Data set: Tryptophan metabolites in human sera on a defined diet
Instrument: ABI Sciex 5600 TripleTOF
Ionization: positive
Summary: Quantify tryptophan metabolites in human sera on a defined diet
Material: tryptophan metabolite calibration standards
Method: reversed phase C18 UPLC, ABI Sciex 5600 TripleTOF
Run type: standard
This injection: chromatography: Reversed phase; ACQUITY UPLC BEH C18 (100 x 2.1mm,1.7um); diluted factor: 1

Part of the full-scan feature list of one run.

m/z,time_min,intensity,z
203.075,14.49,9.5e1,-
155.122,14.49,7.7e1,-
137.110,14.49,7.4e1,-
197.138,14.49,7.0e1,-
341.350,14.49,6.8e1,-
263.231,14.49,5.8e1,-
133.114,14.49,5.0e1,-
384.379,14.53,6.4e1,-
105.079,14.53,4.5e1,-
280.193,14.57,1.5e2,-
127.123,14.57,4.0e1,-
128.044,14.61,1.4e2,-
279.127,14.61,1.4e2,-
365.187,14.61,1.0e2,-
237.173,14.61,8.4e1,-
151.091,14.61,6.0e1,-
66.038,14.61,3.9e1,-
83.067,14.61,3.5e1,-
242.148,14.64,8.2e1,-
97.109,14.64,3.4e1,-
395.273,14.68,2.2e2,-
215.148,14.68,2.1e2,-
229.226,14.68,1.6e2,-
193.179,14.68,1.3e2,-
351.221,14.68,1.2e2,-
249.138,14.68,1.1e2,-
278.247,14.68,1.1e2,-
221.139,14.68,9.9e1,-
243.911,14.68,9.2e1,-
123.092,14.68,8.7e1,-
175.168,14.68,8.6e1,-
200.100,14.68,8.5e1,-
141.085,14.68,7.9e1,-
168.091,14.68,6.7e1,-
339.305,14.68,6.0e1,-
195.196,14.72,7.1e1,-
341.136,14.76,1.9e2,-
355.153,14.76,1.2e2,-
395.379,14.76,1.1e2,-
443.391,14.76,9.3e1,-
